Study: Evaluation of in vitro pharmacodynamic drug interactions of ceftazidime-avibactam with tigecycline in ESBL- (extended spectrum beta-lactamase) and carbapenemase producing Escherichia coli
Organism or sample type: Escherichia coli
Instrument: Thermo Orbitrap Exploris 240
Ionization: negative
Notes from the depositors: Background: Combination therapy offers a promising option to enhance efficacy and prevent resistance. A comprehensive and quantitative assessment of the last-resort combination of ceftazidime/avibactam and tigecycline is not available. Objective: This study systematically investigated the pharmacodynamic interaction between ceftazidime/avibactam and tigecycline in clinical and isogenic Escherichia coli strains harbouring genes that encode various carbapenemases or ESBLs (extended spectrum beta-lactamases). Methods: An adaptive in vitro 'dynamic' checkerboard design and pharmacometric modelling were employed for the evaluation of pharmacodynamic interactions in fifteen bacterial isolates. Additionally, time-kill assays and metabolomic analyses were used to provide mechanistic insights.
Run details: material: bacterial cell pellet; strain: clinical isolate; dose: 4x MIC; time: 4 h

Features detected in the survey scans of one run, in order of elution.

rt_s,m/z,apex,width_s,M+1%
924,155.0020,7.4e5,12,-
924,73.0296,4.2e5,5,-
927,73.0296,4.3e5,5,-
927,179.0384,1.7e5,22,-
928,438.5846,5.6e5,11,38
928,162.8937,1.8e5,14,-
928,160.8929,1.3e5,13,-
928,240.8710,2.4e5,14,-
928,179.0383,2.0e5,8,-
928,237.8714,1.6e5,11,-
928,234.8724,1.3e5,13,-
928,159.8941,1.1e5,10,-
928,242.8729,9.6e4,12,-
929,156.9910,3.4e5,3,-
929,238.8703,1.7e5,12,-
929,236.8706,8.9e4,15,-
930,61.0182,1.7e6,4,-
930,156.8951,9.5e4,14,-
930,239.8717,8.6e4,13,-
930,106.0412,3.7e5,6,6
931,141.0171,1.7e6,3,-
932,61.0182,1.9e6,3,-
932,91.0303,1.1e5,39,-
933,146.9661,5.6e5,4,-
933,156.9911,3.5e5,14,-
936,73.0296,4.6e5,18,-
936,179.0383,1.5e5,3,-
937,141.0171,1.8e6,3,-
940,156.9912,3.1e5,4,-
940,141.0171,1.8e6,7,-
941,179.0383,1.7e5,9,-
942,61.0182,1.8e6,7,-
943,83.0252,4.7e5,24,-
943,382.5511,1.4e5,33,24
945,61.0182,1.7e6,4,-
945,432.5590,1.8e5,23,36
946,61.0182,1.9e6,8,-
947,155.0019,8.0e5,16,-
949,156.9911,3.5e5,11,-
949,179.0384,1.6e5,7,-
951,60.0196,8.7e4,5,-
952,89.0245,3.9e5,4,-
952,116.9726,8.8e4,213,-
953,61.0182,1.8e6,3,-
954,73.0296,4.2e5,7,-
954,127.0015,1.6e5,178,-
955,179.0383,1.5e5,2,-
957,89.0245,4.8e5,8,-
957,61.0182,1.8e6,4,-
958,156.9911,3.6e5,5,-
958,133.0144,1.9e6,37,-
958,61.0182,1.9e6,4,-
958,141.0171,1.8e6,4,-
958,155.0019,8.2e5,10,-
958,91.0303,8.4e4,5,-
965,89.0245,4.2e5,3,-
965,179.0383,1.6e5,10,-
965,61.0182,1.9e6,6,-
965,91.0302,8.0e4,7,-
966,73.0296,4.1e5,3,-
967,121.0297,1.3e5,176,-
967,155.0020,7.7e5,6,-
967,83.0252,5.3e5,13,-
967,165.0195,3.5e5,184,10
970,60.0181,8.7e4,6,-
971,116.9287,4.7e5,45,-
972,156.9910,3.0e5,2,-
974,156.9911,3.0e5,18,-
975,61.0182,1.8e6,3,-
975,155.0019,8.2e5,5,-
976,96.9698,1.8e5,108,-
977,83.0252,4.5e5,4,-
977,89.0245,4.4e5,7,-
978,230.5300,9.7e4,9,23
978,60.0174,8.1e4,4,-
981,61.0182,1.8e6,4,-
982,141.0171,1.5e6,21,-
982,83.0252,5.0e5,4,-
982,250.9818,3.9e5,203,-
983,89.0245,4.2e5,9,-
983,106.0412,4.3e5,6,-
985,209.9344,9.4e4,171,-
985,286.9121,4.4e5,152,-
985,535.0847,9.4e4,18,18
986,73.0296,4.3e5,8,-
986,364.8899,7.9e4,122,-
987,61.0182,1.9e6,11,-
987,83.0252,6.0e5,5,-
987,179.0383,1.7e5,26,-
987,252.9788,1.5e5,161,-
987,391.9090,1.0e5,134,-
987,191.0200,1.8e5,63,11
988,220.9712,1.0e5,147,-
989,89.0245,3.9e5,3,-
990,210.9318,3.6e5,178,-
990,205.0355,1.1e5,51,-
990,287.9117,8.8e4,120,-
991,106.0412,4.9e5,4,-
991,65.0146,3.3e5,62,-
992,61.0182,1.9e6,3,-
992,355.9785,1.1e5,224,-
992,155.0019,9.1e5,14,-
992,208.9348,8.7e5,192,-
994,313.9312,4.1e5,201,-
995,65.0146,2.8e5,3,-
995,288.9091,1.9e5,151,-
995,61.0182,1.9e6,4,-
995,155.0019,9.1e5,3,-
995,272.8834,6.8e5,111,-
995,68.0143,1.7e5,130,-
995,314.9307,1.6e5,146,-
995,273.8833,1.4e5,105,-
997,83.0251,5.6e5,8,-
998,350.8611,1.1e5,100,-
1000,179.0383,1.8e5,8,-
1000,116.9287,7.5e5,29,-
1002,174.9550,7.8e4,114,-
1004,61.0182,1.7e6,3,-
1004,116.9287,7.7e5,10,-
1005,155.0019,9.4e5,9,-
1005,61.0181,1.9e6,3,-
1007,61.0182,1.8e6,3,-
1007,156.9910,2.9e5,8,-
1009,179.0383,1.8e5,12,-
1011,83.0252,7.9e5,14,-
1011,65.0146,4.2e5,16,-
1011,68.0143,2.0e5,21,-
1011,75.0088,9.4e4,428,-
1011,173.9577,1.1e5,81,-
1011,328.9592,9.9e4,148,-
1014,156.9910,2.6e5,4,-
1014,179.0383,1.7e5,18,-
1014,61.0182,1.9e6,8,-
1014,155.0019,1.0e6,11,-
1015,89.0246,3.8e5,4,-
1016,83.0252,6.3e5,13,-
1017,89.0245,4.2e5,6,-
1017,61.0182,1.8e6,3,-
1017,156.9911,2.7e5,8,-
1018,116.9287,7.4e5,11,-
1019,73.0296,4.8e5,38,-
1021,155.0019,1.0e6,4,-
1021,141.0171,1.3e6,3,-
1022,89.0245,3.8e5,2,-
1022,61.0182,1.8e6,2,-
1023,155.0019,9.1e5,3,-
1024,61.0181,1.9e6,2,-
1024,141.0171,1.4e6,3,-
1026,61.0182,1.9e6,7,-
1026,141.0171,1.4e6,3,-
1026,116.9287,6.4e5,10,-
1027,73.0296,4.4e5,7,-
1027,173.9577,1.1e5,8,-
1029,68.0143,2.1e5,9,-
1029,60.0181,1.0e5,6,-
1031,89.0245,4.4e5,12,-
1032,61.0182,1.8e6,2,-
1034,61.0182,1.8e6,3,-
1034,155.0019,9.4e5,16,-
1035,91.0303,1.5e5,81,-
1036,61.0182,1.8e6,4,-
1036,83.0252,7.2e5,12,-
1036,61.0183,1.8e6,3,-
1036,141.0171,1.4e6,6,-
1037,232.9249,3.5e5,151,-
1037,73.0296,4.5e5,7,-
1039,89.0245,4.3e5,4,-
1041,156.9911,2.9e5,25,-
1041,179.0384,1.8e5,20,-
1042,141.0171,1.3e6,4,-
1042,155.0020,1.0e6,19,-
1043,166.9840,2.4e5,158,-
1045,89.0245,4.1e5,4,-
1047,61.0182,1.9e6,17,-
1047,89.0245,4.0e5,4,-
1047,106.0412,3.8e5,4,-
1050,61.0183,1.8e6,4,-
1050,141.0171,1.3e6,10,-
1050,73.0296,4.5e5,6,-
1050,89.0245,4.3e5,6,-
1052,173.9578,1.1e5,47,-
1052,172.9581,1.1e6,157,-
1052,121.0297,1.2e5,24,-
1053,61.0181,1.9e6,3,-
1054,61.0182,1.9e6,2,-
1056,89.0245,4.6e5,13,-
1057,83.0252,6.7e5,24,-
1057,154.9476,2.4e5,157,-
1058,201.0257,9.9e5,52,-
1059,61.0182,1.8e6,3,-
1059,187.0101,8.4e4,47,-
1061,202.0265,1.1e5,44,-
1062,141.0171,1.4e6,12,-
1062,203.0233,1.3e5,50,10
1063,61.0182,2.0e6,3,-
1064,73.0296,4.5e5,8,-
1065,61.0182,1.8e6,3,-
1067,141.0171,1.3e6,17,-
1068,61.0183,1.9e6,2,-
1069,155.0020,9.4e5,21,-
1069,91.0303,1.2e5,9,-
1070,73.0296,4.5e5,6,-
1070,179.0384,1.8e5,24,-
1071,89.0245,4.4e5,6,-
1072,94.9807,1.5e5,193,-
1073,61.0182,1.9e6,4,-
1074,61.0182,1.9e6,3,-
1074,73.0296,4.7e5,7,-
1075,83.0252,7.9e5,9,-
1075,106.0412,7.2e5,4,-
1077,61.0182,1.8e6,2,-
1079,61.0182,1.9e6,3,-
1082,65.0146,4.4e5,66,-
1082,61.0182,1.9e6,5,-
1085,141.0171,1.1e6,3,-
1086,61.0182,1.9e6,3,-
1086,83.0252,7.7e5,8,-
1086,171.0679,1.3e5,11,11
1086,157.0522,1.0e5,20,-
1087,155.0019,9.3e5,5,-
1090,73.0296,5.1e5,9,-
1090,65.0146,7.0e5,9,-
1091,106.0412,1.1e6,11,-
1091,145.0522,9.6e4,9,-
1092,141.0171,9.8e5,7,-
1092,167.8369,2.3e5,7,-
1092,171.8320,9.1e4,7,-
1092,61.0182,2.0e6,8,-
1095,116.9287,6.5e5,61,-
1095,65.0146,4.7e5,4,-
1096,155.0019,9.6e5,7,-
1096,132.8680,2.7e5,36,-
1097,61.0182,2.0e6,3,-
1097,106.0412,1.2e6,9,-
1098,141.0171,8.3e5,4,-
1099,61.0181,2.0e6,4,-
1101,141.0171,8.3e5,3,-
1101,179.0383,2.0e5,28,-
1102,116.9287,7.3e5,7,-
1102,119.0171,2.7e5,37,-
1104,155.0019,9.4e5,4,-
1104,61.0182,2.1e6,3,-
1104,61.9890,1.5e5,3,-
1104,145.0522,1.2e5,3,10
1104,194.9092,9.0e4,4,-
1105,106.0412,1.5e6,3,-
1105,83.0252,8.8e5,3,-
1105,141.0171,7.8e5,6,-
1105,65.0146,6.8e5,6,-
1105,107.0365,1.4e5,4,-
1105,65.9986,7.8e4,5,-
1106,134.8948,2.6e5,43,-
1107,145.0522,1.3e5,3,-
1108,171.8320,2.0e5,25,-
1109,141.0171,7.5e5,10,-
1109,119.0171,2.6e5,4,-
1110,116.9287,8.4e5,28,-
1110,155.0019,9.9e5,14,-
1110,94.9807,1.9e5,31,-
1111,106.0412,1.7e6,4,-
1111,83.0252,9.7e5,8,-
1112,61.0182,2.0e6,4,-
1114,131.0365,7.9e4,9,-
1114,61.0182,2.1e6,6,-
1115,65.0146,7.5e5,11,-
1116,167.8369,5.4e5,3,-
1117,73.0296,6.3e5,21,-
1118,65.0146,1.4e6,2,-
1118,66.0098,1.8e5,2,-
1118,108.0205,1.0e5,3,-
1118,90.0098,8.1e4,2,-
1119,83.0252,1.6e6,8,-
1119,68.0143,4.9e5,4,-
1119,145.0522,2.9e5,2,-
1119,136.0518,1.3e5,4,-
1119,107.0252,1.1e5,3,-
1119,61.9878,8.4e4,3,-
1119,121.0521,1.5e5,3,-
1120,141.0171,6.7e5,8,-
1120,61.9890,1.0e5,4,-
1121,194.9084,9.0e4,2,-
1122,167.8369,5.1e5,8,-
1122,171.8320,2.1e5,7,-
1122,155.0019,9.4e5,27,-
1124,124.0518,2.9e5,4,-
1124,125.0358,7.8e4,4,-
1124,83.0251,1.6e6,3,3
1124,109.0408,6.8e5,4,-
1124,107.0364,5.5e5,5,-
1124,91.0303,5.1e5,5,-
1124,171.0678,4.1e5,4,-
1124,145.0522,3.6e5,4,8
1124,132.0569,3.1e5,4,-
1124,157.0522,2.6e5,4,10
1124,92.0255,2.5e5,4,-
1124,163.0628,2.4e5,4,11
1124,186.0787,2.3e5,4,10
1124,130.0412,2.2e5,4,-
1124,159.0679,2.1e5,4,-
1124,198.0787,1.8e5,4,-
1124,120.0569,1.8e5,5,-
1124,133.0521,1.8e5,5,-
1124,118.0412,1.7e5,4,-
1124,105.0460,1.7e5,5,-
1124,65.9986,1.7e5,5,-
1124,148.0518,1.7e5,4,10
1124,122.0361,1.6e5,4,-
1124,123.0566,1.6e5,4,-
1124,134.0362,1.6e5,4,-
1124,175.0627,1.6e5,4,-
1124,136.0518,1.6e5,4,-
1124,66.0098,1.6e5,4,-
1124,131.0365,1.5e5,4,-
1124,97.0408,1.5e5,4,-
1124,67.0302,1.5e5,4,-
1124,110.0361,1.4e5,4,-
1124,173.0835,1.4e5,4,-
1124,189.0784,1.3e5,4,-
1124,172.0631,1.3e5,4,-
1124,95.0252,1.2e5,5,-
1124,107.0252,1.1e5,4,-
1124,213.0896,1.1e5,4,-
1124,187.0628,1.1e5,4,-
1124,150.0675,1.1e5,4,-
1124,225.0896,1.1e5,4,-
1124,147.0678,1.1e5,4,-
1124,183.0678,1.0e5,4,-
1124,190.0737,1.0e5,4,-
1124,184.0631,1.0e5,6,-
1124,177.0784,9.7e4,4,-
1124,144.0569,9.5e4,4,-
1124,210.0787,9.4e4,4,-
1124,202.0736,9.1e4,4,-
1124,212.0944,9.1e4,6,-
1124,216.0893,9.0e4,4,-
1124,108.0205,8.9e4,4,-
1124,185.0835,8.8e4,4,-
1124,162.0675,8.6e4,4,-
1124,214.0736,8.0e4,4,-
1124,116.0256,7.9e4,4,-
1124,237.0896,7.7e4,8,-
1125,61.0183,2.0e6,3,-
1125,65.0146,1.8e6,5,4
1125,90.0098,1.1e5,4,-
1126,196.9029,1.1e5,57,-
1129,167.8369,5.6e5,4,-
1129,119.0171,3.2e5,21,-
1129,85.9997,1.2e5,77,-
1129,169.8339,5.3e5,100,-
1130,119.9471,9.6e4,60,-
1131,73.0296,7.0e5,34,-
1131,141.0171,7.0e5,22,-
1131,167.8369,5.7e5,10,-
1131,171.8320,2.1e5,18,-
1131,61.0182,2.1e6,6,-
1134,61.0182,2.0e6,2,-
1135,61.0182,2.0e6,2,-
1136,107.0364,5.7e5,2,-
1136,145.0522,4.6e5,2,-
1136,132.0569,4.6e5,2,-
1136,130.0412,2.6e5,2,-
1136,148.0518,2.3e5,2,-
1136,133.0521,2.1e5,3,-
1136,131.0365,2.1e5,2,-
1136,105.0460,2.0e5,2,-
1136,122.0361,1.6e5,3,-
1136,147.0678,1.5e5,3,-
1136,66.0098,1.4e5,2,-
1136,144.0569,1.2e5,3,-
1136,90.0098,1.1e5,2,-
1136,134.0726,1.1e5,3,-
1136,116.0256,1.0e5,2,-
1136,108.0205,9.9e4,3,-
1136,149.0471,9.2e4,2,-
1136,108.0568,9.1e4,2,-
1136,96.0568,8.5e4,3,-
1136,104.0256,8.4e4,2,-
1136,81.0459,8.1e4,2,-
1136,121.0409,7.8e4,2,-
1137,701.4939,8.0e4,38,-
1139,65.0146,1.9e6,5,-
1139,107.0364,7.7e5,3,-
1139,145.0521,6.2e5,3,-
1139,132.0569,5.5e5,3,-
1139,171.0679,4.8e5,3,-
1139,107.0445,4.5e5,3,-
1139,130.0412,3.6e5,3,-
1139,186.0787,3.4e5,3,7
1139,159.0678,3.3e5,3,-
1139,131.0365,3.1e5,3,-
1139,133.0521,3.0e5,3,-
1139,105.0460,2.8e5,3,-
1139,148.0518,2.7e5,3,-
1139,136.0518,2.2e5,3,-
1139,121.0521,2.1e5,3,-
1139,138.0675,1.6e5,3,-
1139,144.0569,1.6e5,3,-
1139,116.0256,1.4e5,3,-
1139,225.0896,1.4e5,3,-
1139,162.0675,1.3e5,3,-
